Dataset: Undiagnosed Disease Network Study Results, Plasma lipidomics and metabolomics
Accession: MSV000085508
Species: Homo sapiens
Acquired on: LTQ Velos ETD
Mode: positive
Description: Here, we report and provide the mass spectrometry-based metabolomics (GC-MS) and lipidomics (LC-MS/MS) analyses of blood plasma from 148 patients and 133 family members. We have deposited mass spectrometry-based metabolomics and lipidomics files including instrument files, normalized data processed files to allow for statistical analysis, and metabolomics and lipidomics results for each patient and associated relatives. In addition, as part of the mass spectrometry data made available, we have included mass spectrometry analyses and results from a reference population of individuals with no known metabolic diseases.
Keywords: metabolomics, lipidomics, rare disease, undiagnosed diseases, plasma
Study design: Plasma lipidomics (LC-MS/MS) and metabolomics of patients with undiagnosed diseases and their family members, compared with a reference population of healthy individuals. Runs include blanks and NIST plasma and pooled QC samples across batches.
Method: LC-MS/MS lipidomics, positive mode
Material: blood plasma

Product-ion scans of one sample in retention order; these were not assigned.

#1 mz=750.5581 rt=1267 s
strong (>30%): 184.0737
medium (5-30%): 146.9821 185.0772 186.0779 387.2908 604.5396 626.5230
weak (<5%): 551.3313

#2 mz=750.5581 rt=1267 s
strong (>30%): 184.0932 625.6221 626.6053
medium (5-30%): 185.1080 364.2297 387.3867 390.3436 651.7114 663.6309
weak (<5%): 186.1176 603.6575 609.7731 652.7476 706.6008 707.5781 732.6304

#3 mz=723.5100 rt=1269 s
strong (>30%): 599.5805 625.6503 663.5911 664.5624 705.5583
medium (5-30%): 184.0978 185.0676 186.1386 395.3545 549.4961 598.7897 603.7341 608.5587 609.6071 665.3618 706.6605 714.6720
weak (<5%): 281.3233 309.3669 321.1642 411.2440 421.2496 423.2458 449.2902 473.3385 497.2503 509.5364 570.5899 591.4819 593.4822 605.6726 623.4301 635.5270 662.6519 680.9089 704.6034

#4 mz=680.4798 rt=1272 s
strong (>30%): 535.5535 557.5513 662.5599 663.5606
medium (5-30%): 279.2955 281.1890 307.1378 321.2025 325.0921 339.2160 369.1906 470.0244 551.5271 567.2823 568.3657 586.1031 620.5389 621.4578 623.5557 624.3836 645.0889 661.8159 672.0063
weak (<5%): 267.2293 348.1481 395.1439 442.3692 452.4707 479.2250 510.2600 523.3850 549.9913 593.5372 617.4332 622.2964 643.1314

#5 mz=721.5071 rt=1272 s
strong (>30%): 184.0738 185.0773
medium (5-30%): 186.0779
weak (<5%): 181.8087 202.0945 270.1042 424.4831 438.6714 474.2802 487.0996 532.8815 706.4532

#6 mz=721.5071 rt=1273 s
strong (>30%): 184.1174 185.1647
medium (5-30%): 186.1136 331.1434 703.3878
weak (<5%): 186.9842 319.3119 451.5316 479.4653 481.4307 507.4022 574.5949 575.8142 591.4835 597.5772 621.5950 661.7512 663.5317 693.4000 700.7814 704.7803 712.6634

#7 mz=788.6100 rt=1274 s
strong (>30%): 184.0738
medium (5-30%): 185.0773 186.0779
weak (<5%): 125.0001

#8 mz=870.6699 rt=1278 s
strong (>30%): 812.7244
medium (5-30%): 184.0606 810.7532 811.7482
weak (<5%): 550.4389

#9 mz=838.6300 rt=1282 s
strong (>30%): 184.0312
medium (5-30%): 185.0242 778.5616 779.5527
weak (<5%): 186.0202 777.4844

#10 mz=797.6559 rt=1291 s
strong (>30%): 184.0845
medium (5-30%): 738.6484 755.7002 779.7728
weak (<5%): 185.0845 656.6758 737.6552

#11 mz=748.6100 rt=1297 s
strong (>30%): 184.0317
medium (5-30%): 185.0522 186.0180

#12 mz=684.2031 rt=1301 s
strong (>30%): 149.0452 221.0849 225.0435 341.0186 355.0709 359.0291 429.0895
medium (5-30%): 147.0659 207.0328 223.0639 239.0954 266.9998 281.0516 285.0102 299.0623 400.9856 418.9964 475.0045
weak (<5%): 167.0557 266.2854 292.3013 295.1037 324.9863 415.0381 489.0553

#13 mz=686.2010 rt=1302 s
strong (>30%): 149.0452 221.0849 225.0436 341.0185 342.0189 343.0165 355.0710 356.0715 357.0686 359.0293 360.0296 361.0269 431.0880
medium (5-30%): 147.0660 151.0420 167.0558 207.0328 222.0851 223.0804 226.0432 227.0396 239.0956 266.9994 281.0517 283.0489 285.0103 286.0103 287.0074 299.0625 301.0595 400.9861 401.9861 402.9844 429.0896 430.0907 477.0026

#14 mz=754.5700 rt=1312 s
strong (>30%): 392.3768 393.3467 394.3345 736.6928
medium (5-30%): 361.2983 362.3269 363.3215 735.7094

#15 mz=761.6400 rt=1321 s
strong (>30%): 184.0663
medium (5-30%): 185.0675 186.0772 742.7537 743.7271

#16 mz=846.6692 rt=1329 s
strong (>30%): 787.6530 788.7495
medium (5-30%): 661.7160 816.4349
weak (<5%): 184.1288 504.5403 663.5398 703.9609 705.6348 837.2686 837.8798

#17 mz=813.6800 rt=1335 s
strong (>30%): 184.0974
medium (5-30%): 185.0671 794.7026 795.7843
weak (<5%): 186.0573 753.7382

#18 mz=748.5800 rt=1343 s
strong (>30%): 607.5590 624.5703
medium (5-30%): 146.9822 184.0739 584.5782 748.5720
weak (<5%): 95.0855 283.2637 491.3381 605.5577 606.5552

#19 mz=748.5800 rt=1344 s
strong (>30%): 607.6177
medium (5-30%): 605.6797 606.6888 624.6489

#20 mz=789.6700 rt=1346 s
strong (>30%): 184.0517
medium (5-30%): 185.0414 771.7354 789.6614
weak (<5%): 186.0787 770.8390

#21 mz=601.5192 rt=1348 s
strong (>30%): 601.5264
medium (5-30%): 263.2378 265.2279 319.2616 339.2981 509.4440 527.4927 545.4982 583.5490
weak (<5%): 135.1283 147.1106 149.1078 161.1564 163.1498 175.1427 177.1706 189.1482 247.2529 249.1909 301.2855 321.2834 335.2820 337.2636 361.3841 383.3567 419.3671 433.4148 447.3913 461.4447 489.4283 491.4738 503.4103 505.4213 517.4664 519.4646 565.5625

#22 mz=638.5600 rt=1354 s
strong (>30%): 603.5581 621.5889
medium (5-30%): 283.2430 311.2907 337.3770 338.2878 339.2762 340.2913 341.3404 620.7260

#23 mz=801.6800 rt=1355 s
strong (>30%): 184.0707
medium (5-30%): 185.0545 782.7650 783.7809
weak (<5%): 186.0557

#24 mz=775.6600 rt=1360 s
strong (>30%): 184.0390
medium (5-30%): 185.0363 756.6985 757.6660
weak (<5%): 186.0460

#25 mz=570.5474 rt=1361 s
strong (>30%): 225.2199 272.3292 299.2767
medium (5-30%): 123.1616 135.1067 137.1092 149.1745 254.2723 271.3357 328.3633 496.4709 553.4486
weak (<5%): 151.1468 207.2573

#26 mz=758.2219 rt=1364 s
strong (>30%): 149.0453 184.0738 221.0850 225.0436 281.0517 299.0624 341.0187 355.0709 359.0293 415.0378
medium (5-30%): 147.0661 167.0558 207.0329 239.0954 267.0000 285.0103 326.9664 344.9771 429.0895 475.0051
weak (<5%): 209.0118 223.0644 295.1034 324.9871 400.9852 460.9518 503.1086

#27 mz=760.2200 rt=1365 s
strong (>30%): 149.0452 184.0737 281.0516 299.0623
medium (5-30%): 147.0660 150.0441 151.0421 167.0556 221.0847 222.0846 223.0805 225.0436 239.0949 282.0521 283.0486 285.0103 300.0626 301.0592 341.0182 342.0187 343.0169 344.9763 345.9760 346.9741 355.0713 356.0716 357.0685 359.0292 360.0300 361.0269 415.0374 416.0383 417.0355 429.0872 431.0878
weak (<5%): 207.0328

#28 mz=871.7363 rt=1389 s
strong (>30%): 688.6906 812.8557 813.8187
medium (5-30%): 537.5608 555.3931 633.5167 687.7936 689.9099 748.6930 810.0714 812.1281 832.8770 852.9473 853.9556 854.9033 855.5847
weak (<5%): 437.2572 481.4143 508.6002 526.5870 581.4856 587.6658 598.8347 613.3252 631.6196 641.7598 673.9126 683.5116 714.6100 729.6011 746.8099 794.3491 835.8929 836.8173 851.9902 870.0668

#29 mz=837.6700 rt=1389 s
strong (>30%): 654.6078 778.6007
medium (5-30%): 146.9822 652.6011 653.6049 777.5970 837.6753

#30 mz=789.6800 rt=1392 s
strong (>30%): 184.0711
medium (5-30%): 185.0195 770.7050 771.7145
weak (<5%): 186.0153

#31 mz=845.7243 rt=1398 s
strong (>30%): 184.0737
medium (5-30%): 104.1072 185.0774 186.0790 264.2714 369.9805 492.2971 520.8310 521.3330 521.8309 612.6085 613.6143 630.6251 631.6223 638.6228
weak (<5%): 111.0950 175.0751 247.7547 262.2523 319.9866 350.0243 390.3713 392.3886 522.3289 534.0093 556.3022 586.6173 604.6139 712.8223 719.2784 723.6131

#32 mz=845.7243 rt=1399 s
strong (>30%): 816.0402 836.4423
medium (5-30%): 183.9800 530.1039 531.0345 630.6609 631.6398 656.9525 786.6872 806.9451 816.7419 827.6666 837.1972
weak (<5%): 460.4052 518.0768 521.0273 521.9978 533.9330 543.5641 544.3506 605.5365 613.6589 614.9269 632.8377 638.6646 639.6847 662.6649 683.4274 754.6370 785.7753 787.6312 809.6517 810.7393 828.7170

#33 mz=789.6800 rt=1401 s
strong (>30%): 184.0700
medium (5-30%): 185.0495 770.6844 771.7117
weak (<5%): 186.0277

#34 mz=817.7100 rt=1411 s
strong (>30%): 184.0323
medium (5-30%): 185.0509 186.0603 799.7990
weak (<5%): 788.7477 799.1265

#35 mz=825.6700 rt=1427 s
strong (>30%): 641.6056 642.6086 766.6001
medium (5-30%): 146.9822 640.6017 765.5983 825.6768

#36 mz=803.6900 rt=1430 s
strong (>30%): 184.1042
medium (5-30%): 185.0548 784.7673 785.7626

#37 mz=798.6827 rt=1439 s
strong (>30%): 184.0736
medium (5-30%): 264.2681 515.3732
weak (<5%): 114.8506 146.9828 161.9635 185.0765 195.1002 283.2627 311.2942 322.2146 451.0053 615.5563 779.7203

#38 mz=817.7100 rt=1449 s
strong (>30%): 184.0653
medium (5-30%): 185.0374 186.0433 798.8200 799.8060

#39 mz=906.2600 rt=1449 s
strong (>30%): 184.0737 221.0848 281.0516 341.0187 355.0708 359.0291 429.0895
medium (5-30%): 147.0658 149.0452 185.0776 207.0327 225.0435 239.0953 285.0100 295.1036 299.0623 400.9859 415.0376
weak (<5%): 167.0560 266.9995 326.9647 344.9767 418.9957 475.0042 489.0564

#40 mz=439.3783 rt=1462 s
strong (>30%): 183.1788 439.3743
medium (5-30%): 95.0652 109.0888
weak (<5%): 97.1154 123.0999 165.1554 211.2327 383.1964
